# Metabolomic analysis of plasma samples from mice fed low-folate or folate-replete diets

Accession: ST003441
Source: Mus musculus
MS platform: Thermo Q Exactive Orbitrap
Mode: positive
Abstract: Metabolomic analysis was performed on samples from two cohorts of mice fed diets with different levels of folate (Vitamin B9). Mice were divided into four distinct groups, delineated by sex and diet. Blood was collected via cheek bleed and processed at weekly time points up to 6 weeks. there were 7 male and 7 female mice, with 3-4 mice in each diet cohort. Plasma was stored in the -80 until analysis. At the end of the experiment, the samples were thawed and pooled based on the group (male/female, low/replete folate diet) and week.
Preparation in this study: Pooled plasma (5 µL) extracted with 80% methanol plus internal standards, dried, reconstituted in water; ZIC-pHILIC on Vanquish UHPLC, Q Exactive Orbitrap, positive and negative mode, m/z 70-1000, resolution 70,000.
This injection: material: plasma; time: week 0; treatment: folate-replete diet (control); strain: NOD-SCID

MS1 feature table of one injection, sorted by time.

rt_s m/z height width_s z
808 246.181 2.7e5 17 -
808 147.105 1.7e5 19 -
808 147.065 1.2e5 27 -
808 130.082 1.1e5 6 -
809 130.105 8.2e4 7 -
811 207.051 2.0e5 22 -
811 402.164 1.2e5 28 -
811 462.146 8.6e4 50 -
811 311.035 8.5e4 31 -
812 358.200 5.3e5 25 1
812 147.107 3.2e5 23 -
812 185.069 1.9e5 22 -
812 147.121 1.2e5 22 -
812 289.053 8.8e4 22 -
812 251.135 8.0e4 31 -
813 226.086 1.3e5 30 -
813 477.270 8.3e4 17 -
814 293.218 2.2e5 19 -
814 331.165 1.5e5 23 -
814 527.252 1.2e5 18 -
815 315.187 2.7e5 18 1
815 337.169 1.7e5 18 -
815 137.116 1.7e5 18 -
815 353.147 1.0e5 22 -
815 102.091 9.1e4 34 -
817 147.119 3.2e5 21 -
817 130.091 2.7e5 21 -
817 154.124 2.5e5 21 -
817 101.107 1.6e5 21 -
817 413.164 1.2e5 17 -
817 112.076 1.1e5 22 -
817 499.253 8.7e4 14 -
817 147.122 8.4e4 14 -
818 136.100 1.8e5 21 -
818 174.124 8.4e4 19 -
819 148.110 3.6e5 21 -
819 85.084 2.0e5 21 -
819 147.067 1.5e5 19 -
819 130.093 1.1e5 21 -
820 359.164 4.0e5 21 -
820 177.109 2.9e5 22 -
820 147.118 2.4e5 22 -
820 130.090 2.2e5 22 -
820 192.080 1.4e5 23 -
820 131.083 1.3e5 19 -
820 315.200 1.0e5 18 -
820 267.113 8.1e4 29 -
821 90.094 2.5e5 22 -
823 199.091 1.6e5 24 -
823 130.046 9.5e4 22 -
825 210.109 1.6e5 29 -
826 209.075 1.1e5 37 -
829 89.060 1.0e6 45 1
829 231.069 1.5e5 28 -
835 803.407 1.2e5 11 -
835 396.915 8.7e4 20 -
836 70.065 2.6e5 5 -
836 235.913 9.1e4 11 -
837 975.136 2.8e5 7 -
837 803.348 2.0e5 7 -
837 853.618 1.7e5 20 -
837 212.105 1.4e5 25 -
837 212.087 1.2e5 25 -
837 910.327 1.0e5 7 -
838 175.109 5.9e5 23 -
838 175.107 2.9e5 28 -
838 853.555 1.7e5 10 -
838 975.278 1.1e5 8 -
840 910.194 1.8e5 8 -
840 858.239 1.1e5 12 -
841 910.063 2.0e5 11 3
841 910.461 1.8e5 8 -
841 853.302 1.4e5 5 -
841 233.915 8.1e4 18 -
842 853.432 1.8e5 11 -
842 853.746 1.6e5 8 -
842 259.075 1.4e5 25 -
842 803.466 1.1e5 14 -
842 674.230 1.0e5 40 -
843 70.065 6.0e5 7 -
843 241.154 8.8e4 29 -
844 179.090 4.3e5 22 -
844 915.725 2.1e5 11 -
844 175.144 1.7e5 17 -
844 915.323 1.0e5 11 -
844 80.049 9.1e4 277 -
845 73.065 1.0e6 7 -
845 124.087 7.7e5 126 -
845 117.091 7.1e5 117 -
845 387.210 2.7e5 14 -
845 803.230 2.0e5 6 -
845 408.188 1.8e5 18 -
845 567.305 1.2e5 11 -
845 545.324 1.1e5 7 -
845 74.023 1.1e5 23 -
847 116.071 1.1e6 23 -
847 184.124 9.7e5 23 -
847 381.220 3.3e5 13 -
847 415.176 2.5e5 16 -
847 138.105 2.4e5 20 -
847 803.288 1.8e5 10 -
847 114.103 1.5e5 17 -
847 131.129 1.4e5 19 -
847 241.065 1.1e5 23 -
848 349.230 8.1e5 13 1
848 70.065 7.0e5 13 -
848 213.075 3.1e5 20 -
848 167.104 2.6e5 19 -
848 235.057 2.3e5 22 -
848 238.115 2.3e5 22 -
848 359.238 1.9e5 12 -
848 180.074 1.7e5 17 -
848 253.096 1.7e5 28 -
848 127.098 1.6e5 13 -
848 185.119 1.4e5 20 -
848 776.245 1.1e5 8 -
848 403.202 1.1e5 11 -
848 317.059 1.1e5 28 -
848 523.342 9.4e4 6 -
848 388.202 8.1e4 7 -
849 175.125 1.1e6 19 -
849 175.129 4.5e5 20 -
849 157.108 3.9e5 20 -
849 175.131 2.7e5 24 -
849 396.214 2.0e5 18 -
849 237.081 1.2e5 26 -
849 144.066 1.1e5 289 -
849 776.412 9.7e4 8 -
849 434.334 9.3e4 141 -
849 325.047 8.5e4 14 -
850 393.194 4.2e5 14 -
850 175.182 3.8e5 12 -
850 175.178 3.1e5 8 -
850 219.109 2.3e5 17 -
850 372.216 1.9e5 14 -
850 198.104 1.7e5 20 -
850 254.092 1.3e5 23 -
850 87.079 1.1e5 17 -
850 371.200 1.1e5 11 -
850 430.170 9.1e4 14 -
851 73.065 9.9e5 7 -
851 177.123 5.7e5 22 -
851 184.130 2.9e5 19 -
851 229.091 1.8e5 20 -
851 212.105 1.4e5 12 -
851 931.092 1.2e5 8 -
851 447.346 8.1e4 47 -
853 175.056 4.7e5 8 -
853 207.109 3.5e5 20 -
853 175.097 1.0e5 10 -
853 187.131 1.0e5 16 -
856 761.585 9.3e4 30 -
862 73.065 9.5e5 10 -
862 845.046 1.7e5 16 -
863 659.377 1.4e5 13 -
866 769.270 1.2e5 13 -
867 915.586 1.1e5 7 -
867 877.660 8.8e4 7 -
871 659.519 1.5e5 6 -
871 731.552 1.0e5 13 -
872 142.948 1.1e5 206 -
872 659.663 1.1e5 10 -
873 620.922 1.3e5 4 -
873 620.779 1.1e5 12 -
874 189.135 7.7e5 19 1
874 175.181 1.1e5 10 -
874 724.242 1.0e5 13 -
874 621.066 9.7e4 15 -
874 868.889 9.5e4 16 -
874 724.075 9.4e4 11 -
877 212.084 1.6e5 60 -
877 803.447 1.1e5 13 -
878 669.708 9.4e4 13 -
889 220.925 1.1e5 87 -
890 673.229 2.8e5 114 -
893 290.087 9.3e4 122 -
899 396.915 1.7e5 178 -
905 138.055 1.7e5 110 -
905 139.018 8.6e4 153 -
907 391.960 1.2e5 165 -
929 318.938 1.0e5 164 -
939 382.876 1.4e5 185 -
939 212.081 9.8e4 9 -
940 212.178 1.2e5 18 -
940 147.076 8.1e4 176 -
941 165.088 2.1e5 166 -
942 95.060 7.2e5 55 -
942 274.932 1.7e5 18 -
942 215.016 8.7e4 144 -
944 306.852 9.5e4 18 -
947 257.933 7.0e5 18 -
948 284.870 2.6e5 19 -
950 262.888 4.6e5 19 -
950 212.012 1.2e5 41 -
950 342.854 1.0e5 21 -
951 124.087 8.0e5 64 -
951 156.077 6.0e5 166 -
951 212.109 1.2e5 67 -
951 308.090 9.8e4 51 -
952 95.060 7.8e5 19 -
952 212.176 1.3e5 28 -
953 337.899 2.3e5 15 -
961 189.113 1.1e5 181 -
963 86.060 1.5e5 185 -
963 212.080 1.2e5 45 -
963 212.015 1.2e5 23 -
968 110.071 1.0e5 168 -
968 164.067 1.0e5 148 -
970 212.081 1.3e5 41 -
973 128.954 9.4e5 119 -
973 212.176 1.3e5 27 -
975 194.118 2.5e5 189 -
976 155.107 2.7e5 170 -
976 290.269 1.5e5 226 -
976 277.199 8.9e4 207 -
980 311.945 1.2e5 61 -
980 130.159 1.1e5 179 -
982 166.098 1.9e5 200 -
984 351.937 1.2e5 146 -
984 218.936 8.4e4 103 -
985 278.903 1.0e5 189 -
986 146.980 9.2e5 154 -
986 140.118 8.1e4 173 -
987 230.140 3.1e5 210 -
987 352.909 9.3e4 157 -
989 716.379 8.2e4 12 -
991 125.107 9.1e4 167 -
993 186.124 1.4e5 170 -
993 322.910 1.0e5 192 -
995 212.013 1.4e5 42 -
996 97.991 1.5e5 234 -
997 89.060 1.1e6 218 -
997 112.087 7.7e5 157 -
997 117.091 7.4e5 175 -
997 104.071 4.6e5 165 -
997 142.086 8.0e4 195 -
998 261.121 1.4e5 146 -
998 149.060 1.1e5 199 -
998 171.138 9.2e4 224 -
1004 257.149 1.3e5 170 -
1004 212.178 1.3e5 15 -
1004 145.986 1.2e5 148 -
1006 172.133 7.5e5 183 -
1006 213.094 2.0e5 176 -
1006 136.062 8.2e4 207 -
1007 239.139 4.6e5 203 -
1007 194.085 3.2e5 161 -
1007 400.887 1.2e5 188 -
1008 202.180 1.9e5 194 -
1008 241.155 1.5e5 141 -
1018 304.899 1.2e5 195 -
1019 173.117 1.2e5 130 -
1019 74.071 1.0e5 25 -
1020 375.937 1.1e5 134 -
1020 233.967 8.4e4 188 -
1025 96.957 8.7e4 192 -
1026 212.016 1.0e5 7 -
1029 154.044 1.1e5 42 -
1029 173.137 8.6e4 152 -
1030 212.176 1.4e5 22 -
1030 274.944 9.4e4 67 -
1031 209.069 8.1e4 117 -
1032 193.095 2.5e5 108 -
1032 374.903 2.0e5 96 -
1033 125.071 6.9e5 199 -
1033 199.169 8.2e4 200 -
1035 212.103 3.0e5 135 -
1035 452.880 1.3e5 76 -
1035 226.180 9.2e4 211 -
1036 235.913 2.2e5 138 -
1036 139.050 1.2e5 127 -
1037 126.103 2.9e5 296 -
1037 190.050 8.5e4 209 -
1038 244.933 9.1e4 169 -
1039 445.164 2.6e5 81 1
1039 109.101 1.6e5 177 -
1039 212.014 1.3e5 29 -
1041 164.930 1.4e5 66 -
1043 168.069 3.2e5 129 -
1043 74.096 1.1e5 166 -
1044 152.047 2.8e5 171 -
1044 233.915 2.4e5 133 -
1046 168.138 1.9e5 178 -
1046 212.177 1.3e5 24 -
1046 113.071 9.3e4 177 -
1046 297.960 8.0e4 114 -
1047 251.054 1.7e5 110 -
1047 217.107 9.6e4 219 -
1047 462.146 8.7e4 181 -
1048 198.001 1.0e5 185 -
1052 212.085 3.2e5 61 -
1052 162.929 1.3e5 92 -
1052 421.173 8.7e4 49 -
1053 296.926 1.1e5 35 -
1053 438.841 8.9e4 63 -
1054 252.049 1.8e5 106 -
1054 400.244 1.7e5 244 -
1055 143.040 1.8e5 174 -
1055 186.944 1.6e5 59 -
1056 202.922 2.0e5 42 -
1056 202.934 9.7e4 13 -
1056 266.915 9.1e4 33 -
1056 212.011 8.0e4 6 -
1058 290.884 1.7e5 8 -
1058 268.893 1.4e5 15 -
1058 292.908 1.4e5 21 -
1058 250.892 1.3e5 16 -
1058 226.937 1.2e5 10 -
1058 186.912 1.1e5 10 -
1058 356.855 8.9e4 7 -
1058 406.202 8.3e4 70 -
1058 308.886 8.1e4 11 -
1059 226.904 1.3e5 6 -
1059 374.857 8.9e4 6 -
1063 146.980 9.3e5 50 -
1063 316.188 1.3e5 14 -
1063 228.007 1.1e5 12 -
1063 441.297 8.5e4 17 -
1064 405.199 4.0e5 124 -
1065 103.955 1.6e5 286 -
1066 130.958 8.1e5 4 -
1066 194.115 3.8e5 35 -
1067 256.059 3.9e5 30 -
1067 123.964 1.4e5 153 -
1068 296.051 5.1e5 30 -
1068 317.997 1.3e5 6 -
1070 128.916 8.9e5 8 -
1070 213.036 2.1e5 29 -
1070 128.933 2.0e5 21 -
1070 140.972 1.8e5 9 -
1071 606.294 2.6e5 13 -
1071 939.746 2.5e5 20 -
1071 84.963 2.4e5 7 -
1071 165.114 1.9e5 183 -
1071 253.932 1.3e5 14 -
1072 128.944 4.6e5 9 -
1072 111.055 2.2e5 6 -
1072 317.916 1.8e5 16 -
1073 128.946 7.1e5 16 -
1073 528.856 5.9e5 15 -
1073 990.756 5.5e5 16 -
1073 769.809 4.4e5 16 -
1073 811.801 4.2e5 18 -
1073 948.765 3.7e5 9 -
1073 822.740 3.5e5 13 -
1073 795.737 3.5e5 13 -
1073 504.849 3.4e5 12 -
1073 487.868 3.2e5 17 -
1073 553.312 3.1e5 11 -
1073 937.775 3.0e5 9 -
1073 275.028 2.6e5 15 -
1073 532.833 2.5e5 14 -
1073 613.839 2.4e5 9 -
1073 359.896 2.2e5 10 -
1073 572.851 2.2e5 8 -
1073 753.745 2.0e5 9 -
1073 234.083 1.9e5 17 -
1073 173.153 1.8e5 9 -
1073 362.023 1.7e5 9 -
1073 316.920 1.6e5 12 -
1073 84.044 1.4e5 14 -
1073 74.060 1.4e5 180 -
1074 171.099 1.1e6 22 -
1074 497.855 1.0e6 14 -
1074 128.947 1.0e6 16 -
1074 685.827 9.6e5 10 -
1074 643.837 9.4e5 13 -
1074 466.856 9.1e5 16 -
1074 791.792 8.2e5 14 -
1074 727.819 7.1e5 11 -
1074 601.847 7.0e5 13 -
1074 864.782 6.7e5 13 -
1074 234.908 4.6e5 21 -
1074 976.665 3.9e5 13 -
1074 610.864 3.6e5 16 -
1074 895.783 3.3e5 17 -
1074 824.764 3.1e5 18 -
1074 426.868 3.0e5 17 -
1074 758.818 3.0e5 11 -
1074 877.747 2.6e5 15 -
1074 540.349 2.3e5 17 -
1074 285.029 2.2e5 16 -
1074 517.864 1.7e5 13 -
1074 75.200 1.3e5 5 -
1075 742.756 1.1e6 14 -
1075 603.820 1.1e6 13 -
1075 707.810 1.0e6 10 -
1075 928.757 9.7e5 13 -
1075 274.894 7.4e5 17 -
1075 784.734 6.1e5 11 -
1075 950.737 5.7e5 12 -
1075 762.764 4.9e5 7 -
1075 919.736 4.9e5 9 -
1075 340.860 3.4e5 15 -
1075 248.931 3.3e5 17 -
1075 329.005 2.8e5 141 -
1075 593.330 2.7e5 14 -
1075 582.340 2.4e5 17 2
1075 590.856 2.2e5 11 -
1075 317.997 1.7e5 17 -
